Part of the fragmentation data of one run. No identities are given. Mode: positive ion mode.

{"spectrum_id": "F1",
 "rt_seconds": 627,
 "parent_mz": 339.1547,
 "mz_values": [127.0614, 128.0663, 136.0807, 137.0604, 146.0661, 147.1033, 148.0703, 155.0258, 175.0825, 180.0679, 226.0672, 234.0744, 271.1016, 293.1630, 321.0945, 321.1481, 321.1982, 339.1560],
 "intensity_values": [153, 115, 238, 40, 41, 124, 124, 190, 45, 137, 358, 208, 168, 116, 244, 61, 548, 999]}

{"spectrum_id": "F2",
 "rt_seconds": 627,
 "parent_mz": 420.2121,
 "mz_values": [70.0683, 71.0537, 72.0814, 100.0790, 116.0663, 128.0697, 162.0527, 196.0670, 226.0921, 227.1372, 255.1359, 351.0959, 374.1749, 402.1534, 402.1928, 420.2118],
 "intensity_values": [50, 135, 61, 60, 65, 999, 61, 45, 60, 325, 128, 60, 70, 177, 215, 107]}

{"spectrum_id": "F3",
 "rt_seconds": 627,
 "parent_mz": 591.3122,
 "mz_values": [70.0654, 115.0816, 116.0678, 138.0527, 141.1019, 157.0959, 165.1012, 169.0966, 186.1245, 194.0487, 199.1857, 233.1124, 240.1322, 240.1394, 259.1134, 261.1460, 306.1195, 322.1086, 359.2156, 379.2184, 395.7917, 398.2240, 405.2119, 426.2389, 476.2054, 573.2460, 573.2768, 591.3033],
 "intensity_values": [76, 97, 136, 85, 129, 158, 46, 258, 74, 50, 102, 55, 182, 56, 58, 58, 63, 130, 68, 141, 72, 180, 999, 112, 236, 173, 259, 527]}

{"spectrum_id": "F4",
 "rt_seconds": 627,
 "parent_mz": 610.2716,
 "mz_values": [70.0663, 73.0498, 120.0847, 144.1021, 147.0687, 181.1091, 221.0862, 241.1524, 259.1050, 265.0186, 266.9972, 281.0452, 281.0563, 332.1602, 355.0526, 355.0748, 364.1823, 373.1691, 380.1424, 381.2088, 400.9689, 400.9925, 467.1816, 513.2603, 564.2316, 574.2825, 592.2507, 610.2654],
 "intensity_values": [154, 66, 102, 260, 282, 167, 288, 60, 112, 290, 404, 130, 415, 113, 321, 999, 89, 60, 60, 121, 310, 140, 535, 123, 74, 148, 264, 247]}

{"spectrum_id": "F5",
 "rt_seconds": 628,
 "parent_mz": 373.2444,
 "mz_values": [69.0720, 73.0486, 83.0648, 84.0452, 86.0979, 129.0655, 131.1172, 132.1018, 152.1029, 166.0878, 196.1484, 197.1308, 208.0986, 225.1240, 242.1507, 243.1340, 250.9703, 252.9675, 260.1612, 266.9950, 268.9971, 283.0600, 341.0542, 355.1553, 357.0665, 373.2492],
 "intensity_values": [57, 63, 102, 146, 764, 42, 213, 102, 43, 90, 41, 225, 162, 144, 999, 216, 41, 53, 173, 60, 227, 62, 51, 70, 122, 200]}

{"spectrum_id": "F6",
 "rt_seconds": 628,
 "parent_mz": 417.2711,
 "mz_values": [72.0839, 86.0981, 132.0975, 132.1088, 141.1055, 144.0714, 144.1036, 152.0768, 155.0842, 159.0903, 159.1142, 175.1324, 185.1656, 187.1095, 199.1161, 200.0751, 200.1380, 201.1216, 203.1313, 207.1239, 213.1248, 229.1251, 231.1705, 242.0964, 246.1518, 287.1347, 399.1411, 417.2677],
 "intensity_values": [670, 452, 228, 152, 157, 286, 444, 130, 198, 200, 999, 105, 108, 993, 149, 150, 112, 112, 113, 114, 232, 240, 703, 370, 456, 359, 211, 486]}

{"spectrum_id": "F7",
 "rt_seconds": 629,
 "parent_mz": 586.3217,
 "mz_values": [70.0666, 86.1012, 116.0724, 136.0797, 157.1387, 183.1520, 185.1294, 187.0778, 196.0986, 201.1285, 203.1382, 211.1479, 213.1221, 215.1384, 224.0680, 233.1295, 242.1447, 246.1360, 293.1458, 316.2252, 356.1927, 371.1356, 376.1727, 471.2302, 471.2848, 568.2349, 568.3207, 586.3175],
 "intensity_values": [69, 25, 44, 20, 38, 41, 87, 18, 19, 19, 51, 49, 358, 20, 25, 75, 37, 21, 35, 99, 108, 26, 66, 70, 51, 48, 24, 999]}

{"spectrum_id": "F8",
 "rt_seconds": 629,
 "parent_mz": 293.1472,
 "mz_values": [69.0375, 70.0645, 77.0424, 91.0523, 120.0782, 147.0904, 149.0207, 161.0658, 162.0499, 167.0527, 169.0670, 180.0628, 201.0398, 247.0678, 247.1102, 293.1446],
 "intensity_values": [40, 81, 90, 121, 86, 59, 192, 100, 123, 62, 63, 999, 69, 57, 162, 916]}

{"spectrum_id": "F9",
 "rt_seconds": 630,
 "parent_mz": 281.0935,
 "mz_values": [70.0681, 115.0525, 149.0243, 151.0242, 152.0579, 167.0758, 176.0575, 180.0778, 181.0795, 193.0766, 206.0738, 206.0858, 207.0770, 207.1003, 209.1065, 210.0864, 211.0837, 218.0885, 221.0697, 222.0763, 234.0791, 235.0855, 237.1019, 253.0903, 263.0735, 263.0862, 265.0197, 281.0936],
 "intensity_values": [47, 60, 46, 86, 104, 91, 50, 113, 113, 65, 94, 54, 81, 121, 81, 95, 54, 83, 257, 376, 129, 999, 367, 60, 68, 181, 145, 687]}

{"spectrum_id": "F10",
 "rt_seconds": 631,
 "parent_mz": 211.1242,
 "mz_values": [70.0668, 72.0473, 80.9995, 86.0980, 98.0599, 115.0527, 127.0519, 138.1254, 142.0644, 143.0817, 149.1120, 155.1615, 167.1221, 168.0642, 168.0795, 169.0736, 170.0558, 181.0756, 182.0859, 183.1474, 193.0837, 211.1214],
 "intensity_values": [298, 30, 19, 98, 138, 49, 32, 74, 33, 34, 34, 52, 63, 18, 127, 390, 37, 226, 118, 114, 29, 999]}

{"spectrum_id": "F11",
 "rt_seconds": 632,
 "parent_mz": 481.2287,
 "mz_values": [70.0672, 84.0487, 144.1019, 173.1269, 195.0797, 241.1532, 281.0815, 281.1116, 292.1178, 311.0731, 316.1389, 422.0670, 463.2038],
 "intensity_values": [221, 64, 414, 154, 49, 999, 44, 145, 74, 61, 62, 71, 56]}

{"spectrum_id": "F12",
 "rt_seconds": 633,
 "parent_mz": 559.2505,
 "mz_values": [86.0942, 116.0737, 120.0821, 169.0646, 171.0935, 177.0910, 177.1079, 187.1023, 187.1151, 199.0823, 201.1205, 209.1263, 213.1167, 233.1039, 269.1430, 288.1120, 344.1445, 345.1416, 345.1635, 357.2020, 373.1537, 398.1159, 416.1947, 444.1518, 444.1867, 541.1416, 541.2319],
 "intensity_values": [47, 110, 573, 188, 44, 113, 113, 58, 46, 96, 48, 49, 50, 104, 56, 86, 126, 95, 756, 128, 999, 102, 450, 72, 447, 79, 119]}

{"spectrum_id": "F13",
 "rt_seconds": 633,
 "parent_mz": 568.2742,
 "mz_values": [120.0792, 141.1008, 147.0716, 154.0201, 169.0991, 179.0902, 191.0847, 213.1159, 213.1293, 219.0988, 219.1137, 240.1364, 241.1346, 266.0656, 286.1140, 316.1327, 323.1823, 329.2194, 359.1955, 359.2133, 378.1230, 387.1733, 387.1974, 524.2630, 533.1429, 538.2204, 550.2282, 568.2714],
 "intensity_values": [81, 147, 30, 31, 161, 50, 26, 67, 113, 55, 37, 268, 29, 91, 42, 33, 67, 45, 47, 123, 108, 24, 213, 128, 86, 57, 58, 999]}

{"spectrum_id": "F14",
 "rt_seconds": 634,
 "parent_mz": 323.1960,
 "mz_values": [69.0717, 74.0263, 78.0328, 86.0979, 96.0455, 97.0645, 130.0859, 132.1001, 158.0639, 182.1537, 277.0785, 277.1815, 279.1414, 323.1975],
 "intensity_values": [75, 56, 28, 145, 450, 23, 80, 57, 20, 65, 26, 33, 30, 999]}

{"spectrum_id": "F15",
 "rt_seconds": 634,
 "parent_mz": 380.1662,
 "mz_values": [55.0560, 70.0671, 72.0834, 86.0970, 173.0763, 185.1633, 213.1542, 213.1633, 219.0738, 252.0721, 267.0819, 334.1505, 362.1918, 380.1668],
 "intensity_values": [41, 54, 234, 889, 45, 999, 118, 236, 63, 54, 112, 47, 49, 216]}

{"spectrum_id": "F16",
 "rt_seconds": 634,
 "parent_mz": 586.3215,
 "mz_values": [70.0665, 86.0992, 116.0749, 136.0745, 183.1452, 211.1369, 211.1498, 213.1231, 233.1272, 261.1280, 302.2016, 328.2038, 356.2070, 374.1970, 374.2227, 376.1758, 453.2067, 471.2341, 471.2683, 473.2489, 475.1811, 568.2522, 568.2640, 586.3184],
 "intensity_values": [90, 28, 37, 52, 40, 41, 21, 463, 82, 29, 36, 41, 51, 23, 23, 113, 25, 75, 32, 19, 20, 36, 21, 999]}

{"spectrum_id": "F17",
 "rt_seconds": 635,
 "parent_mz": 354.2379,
 "mz_values": [70.0678, 86.0979, 96.0767, 103.0514, 108.0393, 126.0523, 135.0914, 138.0145, 144.1042, 151.1176, 176.0755, 183.1513, 192.0613, 193.1454, 195.1058, 195.1522, 207.1076, 209.1303, 211.1487, 221.0887, 234.1036, 241.1173, 241.1558, 279.0562, 308.1366, 308.1552, 319.2000, 337.2039],
 "intensity_values": [678, 482, 59, 61, 84, 136, 70, 118, 911, 50, 214, 82, 84, 112, 141, 84, 87, 116, 307, 120, 92, 375, 999, 135, 106, 177, 72, 111]}

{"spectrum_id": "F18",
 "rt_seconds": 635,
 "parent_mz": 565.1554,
 "mz_values": [295.0531, 295.0711, 307.0540, 321.0674, 325.0633, 335.1011, 337.0744, 349.0679, 351.0908, 361.0687, 375.0897, 379.0972, 391.0862, 409.0941, 422.1539, 422.2017, 427.0952, 427.1161, 433.0946, 475.0884, 481.0911, 481.1233, 493.1175, 499.1151, 511.1298, 529.1259, 547.1287, 547.1598],
 "intensity_values": [217, 307, 461, 302, 417, 308, 560, 393, 296, 679, 245, 533, 291, 681, 389, 260, 696, 217, 307, 275, 323, 208, 350, 705, 999, 484, 295, 295]}

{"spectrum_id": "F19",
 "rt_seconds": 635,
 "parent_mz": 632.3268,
 "mz_values": [180.0624, 196.0959, 245.1129, 293.1472, 362.1641],
 "intensity_values": [71, 66, 78, 999, 333]}

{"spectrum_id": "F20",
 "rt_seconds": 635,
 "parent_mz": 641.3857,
 "mz_values": [86.0979, 132.1031, 143.1183, 171.1135, 189.1231, 302.2072, 623.2645],
 "intensity_values": [140, 60, 72, 220, 177, 999, 41]}

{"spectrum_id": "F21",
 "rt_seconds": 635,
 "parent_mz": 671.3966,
 "mz_values": [86.0961, 173.1270, 201.1216, 219.1326, 296.1945, 314.2111, 332.2207],
 "intensity_values": [152, 128, 384, 383, 47, 49, 999]}

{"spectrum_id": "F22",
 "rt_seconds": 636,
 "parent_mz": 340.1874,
 "mz_values": [70.0674, 84.0462, 86.0980, 116.0712, 129.0650, 141.0660, 152.1081, 197.1298, 225.1218],
 "intensity_values": [997, 464, 580, 999, 76, 71, 42, 662, 65]}

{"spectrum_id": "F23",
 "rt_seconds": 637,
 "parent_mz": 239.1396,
 "mz_values": [70.0695, 72.0850, 80.0539, 98.0983, 105.0720, 108.0414, 122.0957, 125.0326, 133.0888, 137.0671, 139.1210, 144.0963, 147.0546, 147.0811, 148.1079, 148.1158, 149.0232, 149.0646, 167.1157, 193.1190, 193.1423, 211.1483],
 "intensity_values": [296, 424, 410, 124, 85, 65, 690, 372, 192, 146, 245, 999, 202, 151, 430, 304, 152, 152, 161, 58, 347, 937]}

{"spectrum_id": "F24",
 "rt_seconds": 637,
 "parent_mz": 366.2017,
 "mz_values": [136.0728, 152.0856, 196.0917, 207.1057, 249.1555, 250.1273, 263.1717, 277.1616, 281.0896, 295.0617, 295.1652, 306.1436, 320.1208, 320.1486, 348.1905, 366.2001],
 "intensity_values": [17, 36, 125, 28, 129, 15, 31, 37, 21, 16, 380, 17, 52, 23, 42, 999]}

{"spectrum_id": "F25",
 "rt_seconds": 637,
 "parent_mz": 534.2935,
 "mz_values": [70.0671, 136.0769, 136.0874, 141.1028, 169.0976, 207.1139, 213.1244, 235.1098, 240.1143, 240.1346, 247.1044, 248.0926, 255.0832, 259.1554, 263.1327, 295.1149, 326.2287, 332.1730, 354.1953, 355.1135, 375.1909, 375.2090, 387.1329, 403.1953, 403.2130, 417.2126, 442.1563, 534.2977],
 "intensity_values": [216, 275, 53, 344, 683, 241, 499, 117, 71, 532, 48, 180, 97, 74, 74, 157, 220, 139, 86, 57, 281, 89, 60, 306, 77, 62, 96, 999]}

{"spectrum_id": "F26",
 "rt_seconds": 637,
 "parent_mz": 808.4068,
 "mz_values": [116.0708, 229.1546, 340.1844, 354.1537, 469.1575, 469.1881, 469.2247, 790.2336],
 "intensity_values": [157, 194, 60, 49, 62, 129, 999, 98]}

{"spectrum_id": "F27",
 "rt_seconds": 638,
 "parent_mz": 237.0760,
 "mz_values": [77.0412, 96.0438, 103.0544, 105.0329, 121.9906, 123.0709, 131.0483, 143.0506, 159.0379, 163.0342, 163.0741, 176.0432, 177.0563, 187.0367, 187.0491, 191.0661, 193.1307, 219.0719],
 "intensity_values": [495, 74, 458, 77, 42, 63, 999, 90, 119, 72, 217, 75, 75, 592, 78, 522, 79, 126]}

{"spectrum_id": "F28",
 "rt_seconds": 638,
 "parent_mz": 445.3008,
 "mz_values": [70.0698, 72.0823, 73.0498, 84.0422, 86.0981, 112.0423, 130.0832, 135.0443, 136.0766, 153.0888, 185.1185, 199.1612, 199.1786, 207.0152, 215.1025, 219.1366, 227.1768, 241.0940, 340.2546, 341.0164, 399.1372, 427.1517, 427.1925, 445.2975],
 "intensity_values": [95, 109, 49, 104, 999, 60, 325, 132, 66, 106, 77, 181, 984, 82, 188, 169, 751, 88, 630, 289, 228, 59, 324, 240]}

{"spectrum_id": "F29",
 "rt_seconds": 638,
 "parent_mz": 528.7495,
 "mz_values": [70.0665, 84.0519, 116.0689, 136.0068, 154.0224, 197.1247, 267.1024, 268.0894, 295.0926, 334.1490, 340.1909, 378.1337, 493.1756, 493.2018],
 "intensity_values": [59, 43, 168, 55, 87, 66, 128, 128, 524, 114, 87, 999, 122, 417]}

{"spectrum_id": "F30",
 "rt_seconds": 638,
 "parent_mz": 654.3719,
 "mz_values": [70.0693, 72.0821, 99.0426, 116.0736, 152.1077, 170.1167, 180.0992, 183.1432, 198.1144, 235.1135, 297.1608, 297.1864, 314.0921, 315.1479, 315.1872, 340.1745, 340.1845, 362.1581, 362.1762, 410.1890, 428.1469, 525.2084, 556.2385, 636.1719, 636.2504, 636.3252],
 "intensity_values": [46, 236, 60, 117, 60, 425, 122, 49, 999, 83, 125, 136, 86, 64, 578, 67, 100, 115, 150, 220, 75, 83, 57, 183, 92, 244]}

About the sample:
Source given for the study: vinegar
MS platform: Agilent 5977B,  TripleTOF5600
Run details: material: commercial vinegar
Project: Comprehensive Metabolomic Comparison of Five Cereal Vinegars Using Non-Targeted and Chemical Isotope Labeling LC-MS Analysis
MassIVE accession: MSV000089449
